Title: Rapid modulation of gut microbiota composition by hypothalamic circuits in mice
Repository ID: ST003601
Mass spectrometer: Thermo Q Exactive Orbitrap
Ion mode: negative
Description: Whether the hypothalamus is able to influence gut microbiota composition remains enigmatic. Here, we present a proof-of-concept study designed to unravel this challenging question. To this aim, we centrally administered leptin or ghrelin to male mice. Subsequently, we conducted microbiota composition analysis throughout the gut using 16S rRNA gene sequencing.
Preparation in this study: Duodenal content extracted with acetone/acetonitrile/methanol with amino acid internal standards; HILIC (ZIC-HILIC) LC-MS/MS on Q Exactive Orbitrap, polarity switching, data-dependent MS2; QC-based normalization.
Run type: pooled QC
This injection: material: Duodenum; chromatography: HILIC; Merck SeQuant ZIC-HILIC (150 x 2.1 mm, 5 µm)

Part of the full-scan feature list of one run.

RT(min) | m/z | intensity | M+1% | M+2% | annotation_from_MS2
1.34 | 172.0990 | 2.2e7 | - | - |
1.34 | 131.0725 | 7.9e6 | - | - |
1.34 | 83.0255 | 5.0e6 | - | - |
1.34 | 187.0983 | 2.8e6 | - | - |
1.34 | 96.9609 | 1.1e6 | - | - |
1.39 | 103.0411 | 5.3e6 | 4 | - |
1.39 | 158.0833 | 3.5e6 | - | - |
1.39 | 145.0518 | 8.7e5 | - | - |
1.45 | 91.0044 | 7.1e7 | - | - |
1.45 | 222.0271 | 2.9e7 | - | - |
1.45 | 190.0553 | 8.9e6 | - | - |
1.45 | 265.1477 | 4.5e6 | - | - |
1.45 | 202.1093 | 3.6e6 | - | - |
1.45 | 451.2700 | 1.7e6 | - | - | C25H39O7-
1.50 | 112.9870 | 1.9e8 | 2 | - |
1.50 | 135.9722 | 4.2e7 | 2 | 4 |
1.50 | 206.0135 | 1.7e7 | - | - |
1.50 | 68.9958 | 1.0e7 | - | - |
1.50 | 135.0312 | 6.7e6 | 5 | - |
1.50 | 453.2856 | 6.2e6 | 26 | - | cholic acid, C24H40O5 [M+HCOO]-
1.50 | 89.0224 | 4.9e6 | - | - |
1.50 | 89.0230 | 4.1e6 | - | - |
1.50 | 91.0293 | 3.3e6 | - | - |
1.50 | 124.9563 | 2.7e6 | - | - |
1.50 | 178.0518 | 2.3e6 | - | - |
1.50 | 296.9815 | 1.5e6 | - | - |
1.50 | 230.9976 | 1.2e6 | - | - |
1.50 | 321.2106 | 9.0e5 | - | - |
1.56 | 89.0251 | 2.6e8 | - | - |
1.56 | 385.2236 | 2.3e7 | - | - |
1.56 | 371.2079 | 1.3e7 | - | - |
1.56 | 130.0522 | 1.0e7 | - | - |
1.56 | 273.0201 | 8.9e6 | - | - |
1.56 | 407.2803 | 1.5e6 | - | - |
1.56 | 448.2188 | 1.3e6 | - | - |
1.56 | 147.0675 | 1.3e6 | - | - |
1.61 | 115.0414 | 1.6e6 | - | - |
1.61 | 162.0242 | 1.5e6 | - | - |
1.61 | 736.5197 | 9.1e5 | - | - |
1.67 | 321.0441 | 3.0e7 | 15 | 4 |
1.67 | 337.0389 | 1.2e7 | 14 | 4 |
1.67 | 253.0177 | 1.9e6 | - | - |
1.67 | 160.0626 | 1.6e6 | - | - |
1.67 | 263.0406 | 1.0e6 | - | - |
1.67 | 91.0288 | 9.2e5 | - | - |
1.72 | 218.1039 | 2.7e7 | 9 | - |
1.72 | 254.0801 | 4.8e6 | - | - |
1.72 | 281.0989 | 3.7e6 | - | - |
1.72 | 163.0260 | 3.7e6 | - | - |
1.72 | 207.0516 | 2.4e6 | - | - |
1.72 | 333.0075 | 2.1e6 | - | - | C15H9O7S-
1.72 | 152.9971 | 1.0e6 | - | - |
1.78 | 295.0670 | 1.6e6 | - | - |
1.78 | 128.9343 | 8.3e5 | - | - |
1.83 | 115.0050 | 3.6e6 | - | - |
1.83 | 259.1297 | 3.1e6 | - | - |
1.83 | 192.0344 | 1.5e6 | 7 | - |
1.83 | 273.0377 | 1.3e6 | - | - |
1.83 | 295.1065 | 1.2e6 | - | - |
1.83 | 241.1196 | 1.0e6 | - | - |
1.88 | 201.0888 | 6.1e6 | - | - |
1.88 | 61.9883 | 4.3e6 | - | - |
1.88 | 99.0096 | 2.3e6 | - | - |
1.88 | 293.0632 | 1.1e6 | - | - |
1.88 | 274.0389 | 9.7e5 | 8 | - |
1.88 | 462.2860 | 8.8e5 | - | - |
1.88 | 346.1696 | 8.6e5 | - | - |
1.94 | 117.0207 | 3.4e8 | 5 | 1 |
1.94 | 111.0214 | 6.9e6 | - | - |
1.94 | 221.0129 | 2.7e6 | 4 | - |
1.94 | 253.0178 | 2.2e6 | - | - |
1.94 | 267.0275 | 1.9e6 | - | - |
1.94 | 482.2944 | 1.5e6 | 38 | - |
1.94 | 478.2630 | 1.4e6 | 34 | - |
1.94 | 193.0183 | 1.1e6 | - | - |
1.94 | 178.8814 | 1.1e6 | - | - |
1.99 | 264.0182 | 1.2e7 | - | - |
1.99 | 231.9924 | 8.6e5 | - | - |
2.05 | 241.0125 | 1.2e8 | 8 | 31 |
2.05 | 379.0521 | 1.9e7 | - | - |
2.05 | 347.0258 | 1.3e7 | - | - |
2.05 | 208.9865 | 7.3e6 | 6 | 36 |
2.05 | 323.0621 | 4.1e6 | 13 | - |
2.05 | 111.0101 | 3.1e6 | - | - |
2.05 | 85.0300 | 1.7e6 | - | - |
2.05 | 175.0257 | 1.0e6 | - | - |
2.10 | 173.0101 | 7.7e7 | 7 | - |
2.10 | 91.0044 | 7.4e7 | - | - |
2.10 | 219.0152 | 4.8e7 | 8 | 1 |
2.10 | 142.9998 | 3.9e7 | 6 | - |
2.10 | 205.0360 | 3.2e7 | 8 | 1 |
2.10 | 251.0410 | 2.3e7 | 9 | - |
2.10 | 295.0672 | 1.7e7 | 10 | - |
2.10 | 268.0309 | 1.5e7 | 8 | 2 |
2.10 | 263.0407 | 9.4e6 | 9 | 2 | C9H11O9-
2.10 | 112.9893 | 7.9e6 | 3 | - |
2.10 | 129.0207 | 7.0e6 | 5 | - |
2.10 | 145.0155 | 5.9e6 | - | - |
2.10 | 126.9543 | 4.4e6 | - | - |
2.10 | 319.0283 | 2.4e6 | 9 | - |
2.10 | 236.0052 | 2.3e6 | 7 | - |
2.10 | 116.0367 | 1.8e6 | - | - |
2.10 | 332.9788 | 1.6e6 | - | - |
2.10 | 86.0001 | 1.4e6 | - | - |
2.10 | 281.0513 | 1.2e6 | - | - |
2.10 | 249.0252 | 1.0e6 | - | - |
2.10 | 334.9757 | 8.4e5 | - | - |
2.21 | 161.0467 | 3.5e6 | - | - |
2.27 | 188.0031 | 1.3e6 | - | - |
2.27 | 778.5718 | 9.3e5 | - | - |
2.27 | 181.0516 | 8.1e5 | - | - |
2.38 | 115.0050 | 6.0e7 | 4 | 1 |
2.38 | 231.0150 | 1.7e7 | 8 | 1 |
2.38 | 160.0627 | 8.7e6 | 7 | - |
2.38 | 71.0140 | 4.2e6 | - | - |
2.38 | 179.0393 | 1.5e6 | - | - |
2.38 | 817.5040 | 1.3e6 | 45 | - |
2.43 | 196.9770 | 5.6e7 | 4 | 4 |
2.43 | 387.2025 | 2.3e6 | 23 | - | C19H31O8-
2.43 | 161.0103 | 1.9e6 | - | - |
2.43 | 429.2132 | 1.4e6 | 24 | - |
2.43 | 179.0359 | 8.4e5 | - | - |
2.48 | 91.0044 | 7.5e7 | - | - |
2.48 | 68.9958 | 9.6e5 | - | - |
2.54 | 343.1626 | 1.8e6 | 14 | - |
2.54 | 406.1581 | 1.1e6 | - | - |
2.60 | 87.0094 | 6.7e6 | 3 | - |
2.60 | 510.2527 | 5.0e6 | 28 | - |
2.60 | 126.9373 | 4.0e6 | 3 | 68 |
2.60 | 80.9753 | 2.8e6 | - | - |
2.60 | 226.9970 | 2.2e6 | - | - |
2.60 | 515.2680 | 2.0e6 | 29 | - |
2.60 | 415.1976 | 1.9e6 | 26 | - |
2.60 | 319.0971 | 1.6e6 | - | - |
2.60 | 392.1387 | 1.6e6 | 20 | - |
2.60 | 393.0652 | 1.5e6 | 18 | - |
2.60 | 197.0230 | 1.4e6 | - | - |
2.60 | 217.0181 | 1.4e6 | - | - |
2.60 | 159.0310 | 1.1e6 | - | - |
2.60 | 82.9723 | 1.1e6 | - | - |
2.60 | 273.0380 | 9.7e5 | - | - |
2.60 | 133.0155 | 9.4e5 | - | - |
2.60 | 769.5054 | 9.3e5 | 43 | - |
2.60 | 68.9955 | 8.1e5 | - | - |
2.65 | 496.2740 | 2.7e7 | 28 | 2 |
2.65 | 273.0074 | 1.5e7 | 10 | 3 |
2.65 | 61.9883 | 8.9e6 | - | - |
2.65 | 128.0366 | 4.4e6 | - | - |
2.65 | 242.9970 | 2.9e6 | - | - |
2.65 | 187.0733 | 2.7e6 | - | - |
2.65 | 364.1802 | 2.0e6 | 17 | - |
2.65 | 494.2579 | 2.0e6 | 31 | - |
2.76 | 464.3019 | 2.9e6 | 30 | 6 | glycocholic acid, C26H43NO6 [M-H]-
2.81 | 128.0367 | 2.3e7 | 5 | 1 |
2.81 | 182.0467 | 4.1e6 | 9 | - |
2.87 | 91.0044 | 7.6e7 | - | - |
2.87 | 160.0449 | 2.3e7 | 6 | 4 |
2.92 | 481.2078 | 3.1e6 | 25 | 6 | C24H33O10-
2.92 | 164.0520 | 1.7e6 | 4 | - |
2.92 | 119.0363 | 1.4e6 | - | - |
2.97 | 103.0047 | 1.4e6 | - | - |
2.97 | 231.0989 | 1.1e6 | - | - |
2.97 | 245.0125 | 9.8e5 | - | - |
3.03 | 110.9771 | 3.0e7 | 1 | 5 |
3.03 | 206.0465 | 1.6e7 | 10 | - |
3.03 | 242.0229 | 2.5e6 | 10 | 30 |
3.03 | 269.0412 | 1.1e6 | - | - |
3.03 | 343.0818 | 9.4e5 | - | - |
3.09 | 126.9064 | 3.5e7 | - | - |
3.25 | 196.9769 | 7.8e6 | 5 | 5 |
3.30 | 512.2692 | 1.1e8 | 30 | 2 | C26H42NO7S-
3.30 | 510.2527 | 4.9e6 | 28 | - |
3.30 | 333.0075 | 1.6e6 | - | - |
3.30 | 82.9723 | 1.1e6 | - | - |
3.35 | 498.2899 | 7.6e7 | 30 | 3 |
3.35 | 496.2740 | 3.4e7 | 29 | - |
3.35 | 189.0413 | 5.8e6 | 8 | - |
3.35 | 103.0048 | 4.7e6 | 3 | - |
3.35 | 80.9753 | 4.3e6 | - | - |
3.35 | 245.9843 | 3.6e6 | - | - |
3.35 | 381.1015 | 3.5e6 | 20 | 3 |
3.35 | 126.9372 | 3.1e6 | 3 | 63 |
3.35 | 117.0207 | 2.9e6 | - | - |
3.35 | 119.0363 | 2.6e6 | 5 | - |
3.35 | 135.9722 | 2.5e6 | - | - |
3.35 | 365.0704 | 2.4e6 | 16 | - |
3.35 | 194.0465 | 1.9e6 | - | - | C9H8NO4-
3.35 | 218.9658 | 1.4e6 | - | - |
3.35 | 275.0229 | 1.1e6 | - | - |
3.35 | 214.0186 | 1.1e6 | - | - |
3.35 | 494.2581 | 9.0e5 | 29 | - |
3.35 | 133.0155 | 8.8e5 | - | - |
3.35 | 154.9998 | 8.4e5 | - | - |
3.41 | 149.9956 | 5.1e6 | - | - |
3.41 | 226.9969 | 2.8e6 | 5 | - |
3.41 | 128.0366 | 2.2e6 | - | - |
3.41 | 199.0731 | 1.7e6 | - | - |
3.41 | 86.0001 | 1.3e6 | - | - |
3.41 | 375.1664 | 1.0e6 | - | - |
3.46 | 188.0573 | 2.9e7 | 8 | 1 |
